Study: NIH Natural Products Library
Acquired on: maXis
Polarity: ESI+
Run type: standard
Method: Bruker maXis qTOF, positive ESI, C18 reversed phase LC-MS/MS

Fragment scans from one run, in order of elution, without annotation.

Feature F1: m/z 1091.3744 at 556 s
187.956,8
226.960,11
240.962,22
324.881,9
362.923,9
408.789,9
409.148,32
410.153,12
411.150,11
412.148,10
577.061,11
577.333,100
578.337,13
579.337,46
580.334,37
581.332,9
582.284,9
991.798,9

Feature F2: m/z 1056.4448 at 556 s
537.393,96
538.397,100
539.395,43
540.399,8
541.395,3

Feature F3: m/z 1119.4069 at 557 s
108.948,14
116.050,12
277.053,11
285.958,19
308.889,11
400.815,16
401.154,12
430.893,13
471.119,12
475.104,12
482.752,14
537.390,100
538.394,50
607.745,12
666.773,16
903.413,13
914.213,17
1057.231,11

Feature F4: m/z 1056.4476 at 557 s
537.392,100
538.397,79
539.393,34
540.395,11
541.398,2

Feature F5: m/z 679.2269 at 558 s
158.973,79
174.029,62
175.118,61
195.128,66
201.950,59
226.946,75
240.905,66
242.929,71
256.993,54
275.029,77
311.292,73
327.083,57
357.788,61
537.408,59
538.388,100
539.400,70
652.324,64
677.625,54

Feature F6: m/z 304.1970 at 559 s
152.947,32
160.932,22
171.031,31
172.826,4
202.956,25
212.241,100
212.867,27
216.981,42
220.963,22
227.082,31
236.967,20
278.177,28

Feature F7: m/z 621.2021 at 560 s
110.085,62
164.969,53
184.947,88
188.950,53
240.959,100
241.954,53
242.961,60
247.014,63
249.010,62
259.046,59
261.027,62
330.115,70
332.118,55
340.351,60
409.147,66
460.790,59
488.226,59
579.323,73

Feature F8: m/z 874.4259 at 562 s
139.914,38
158.961,35
222.950,59
226.953,49
233.099,40
321.183,38
353.271,39
361.859,38
388.164,45
537.387,47
538.401,64
539.360,37
539.417,100
587.783,38
615.732,42
643.597,35
822.760,43
871.407,36

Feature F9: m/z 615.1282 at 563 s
144.961,41
160.937,45
178.953,58
216.980,100
218.998,42
222.956,50
223.006,55
234.994,44
240.962,78
329.107,64
403.179,51
404.194,42
420.023,57
433.409,45
469.680,42
472.847,47
500.755,50
570.663,50

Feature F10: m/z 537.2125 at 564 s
135.991,68
144.961,54
182.947,54
214.921,62
216.983,100
271.860,63
325.811,56
337.778,56
338.828,70
365.841,86
368.296,60
369.215,82
369.822,57
402.811,58
419.277,60
426.032,63
489.696,70
502.328,58

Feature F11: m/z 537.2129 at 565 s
142.981,92
151.167,77
178.990,84
186.918,66
190.895,75
216.955,67
224.251,70
246.967,80
262.872,69
345.307,100
350.799,81
362.332,69
376.829,67
405.224,75
405.400,73
436.847,69
461.773,78
462.753,83

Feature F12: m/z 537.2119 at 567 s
97.989,86
161.979,79
180.982,93
188.904,98
199.987,79
214.913,78
232.928,79
319.687,76
320.848,100
330.825,95
369.208,81
372.257,78
401.044,83
431.833,76
454.307,83
461.022,79
464.794,84
496.197,97

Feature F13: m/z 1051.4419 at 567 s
114.103,10
132.109,9
293.913,9
305.316,15
461.791,9
480.675,10
526.437,13
528.411,11
531.357,11
537.390,100
538.398,21
539.403,17
649.636,10
735.260,16
796.188,12
818.035,11
870.139,10
968.150,10

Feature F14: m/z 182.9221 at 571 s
97.968,100
98.961,50
101.951,45
105.944,24
113.962,41
116.938,41
116.966,23
116.983,38
130.071,32
134.002,45
140.958,40
148.973,13
169.087,19

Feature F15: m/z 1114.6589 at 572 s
124.137,7
163.976,7
176.034,9
178.219,9
194.036,100
195.012,7
196.035,39
197.028,8
222.962,9
229.066,8
526.760,7
714.932,8
835.471,9
850.367,7
851.912,7
922.025,7
1051.412,7
1079.999,8

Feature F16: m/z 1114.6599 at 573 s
130.967,7
176.023,8
184.158,5
192.018,7
194.035,100
195.031,6
196.036,19
197.031,5
204.009,7
206.024,5
229.138,6
433.235,6
626.524,6
852.468,5
916.990,6
918.558,8
921.510,5
1089.942,5

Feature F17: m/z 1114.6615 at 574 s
114.086,15
115.000,15
148.973,16
176.027,26
178.014,18
193.909,20
194.034,100
195.037,30
195.058,16
195.840,18
196.034,81
202.010,16
204.023,16
205.042,20
218.924,22
224.999,19
845.029,17
1034.922,15

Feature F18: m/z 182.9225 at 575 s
95.973,25
97.971,100
100.931,56
101.953,28
113.968,27
115.047,19
116.946,20
118.937,27
119.946,33
130.953,27
141.957,19
142.988,11
148.971,23
168.069,23

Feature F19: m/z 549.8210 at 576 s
115.957,100
149.949,42
151.979,43
234.956,46
235.014,56
248.903,39
291.828,38
316.786,33
321.936,52
341.232,40
347.919,38
390.759,34
394.368,39
405.772,50
421.228,50
446.244,43
465.768,39
499.914,35

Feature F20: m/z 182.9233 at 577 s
97.969,44
98.969,18
100.934,100
101.948,54
112.955,38
113.961,32
116.970,39
126.965,53
128.951,49
130.969,47
140.956,60
167.067,43

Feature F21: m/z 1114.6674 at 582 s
107.000,31
145.964,32
162.946,33
176.004,29
192.024,49
193.940,45
193.979,32
194.033,61
196.031,100
211.997,42
213.996,37
215.977,34
284.003,33
447.308,30
808.714,30
875.953,34
951.985,31
958.616,52

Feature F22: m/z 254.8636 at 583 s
127.966,39
131.001,40
150.918,48
168.921,32
172.207,14
180.912,32
183.916,100
186.931,32
198.930,42
201.920,41

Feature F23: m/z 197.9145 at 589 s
107.000,37
113.965,34
115.978,41
116.929,29
120.951,39
128.949,42
129.980,29
131.987,13
134.950,30
138.960,45
140.947,36
141.822,26
147.986,32
155.004,45
156.962,69
160.894,34
174.971,41
174.992,100

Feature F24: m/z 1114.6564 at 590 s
137.156,11
148.954,15
161.160,10
179.019,16
192.020,12
193.071,10
194.033,100
194.245,11
196.033,13
196.083,4
490.048,9
652.042,10
767.764,4
917.148,13
928.975,8
932.728,5
937.567,10
1017.765,10

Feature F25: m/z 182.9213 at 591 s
97.970,53
98.960,63
101.945,34
112.954,40
113.966,100
114.960,53
118.950,34
123.893,35
125.995,48
126.971,51
130.967,49
134.058,41
137.959,12
152.074,52
155.078,16
158.909,40
167.069,62
168.930,52

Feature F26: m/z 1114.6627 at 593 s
106.135,11
107.965,16
175.904,13
181.092,17
192.010,13
194.034,100
196.031,39
197.033,18
206.033,9
372.034,12
677.990,15
727.407,10
820.068,9
853.504,15
871.542,9
875.707,10
973.445,10
991.824,10

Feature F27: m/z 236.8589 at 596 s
105.032,47
112.988,45
128.097,47
134.942,33
149.017,53
150.986,50
158.914,55
160.912,100
160.957,48
166.930,35
167.915,90
168.921,35
183.907,39
185.927,59
189.997,40
190.873,72
207.945,60
215.060,51

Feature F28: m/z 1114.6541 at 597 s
133.986,37
192.013,37
194.031,100
196.033,58
197.051,11
305.284,29
375.416,11
597.010,23
599.597,11
729.770,19
767.577,16
804.581,23
831.563,29
844.862,15
907.607,19
931.561,29
1001.909,16
1002.545,16

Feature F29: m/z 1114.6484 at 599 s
107.967,29
176.017,21
194.036,100
196.030,28
197.038,22
204.029,23
468.891,17
649.660,22
699.624,16
775.692,16
803.102,20
833.854,13
847.617,22
853.555,31
856.599,18
909.538,20
943.065,18
1005.452,17

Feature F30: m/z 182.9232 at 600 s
97.970,100
113.965,31
165.120,36

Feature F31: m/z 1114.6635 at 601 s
107.963,20
147.971,19
150.989,16
176.030,22
192.982,21
194.034,100
196.036,19
197.037,16
206.027,19
222.053,17
660.929,15
730.743,11
844.589,12
893.523,17
900.921,16
942.282,19
943.620,15
1023.289,17
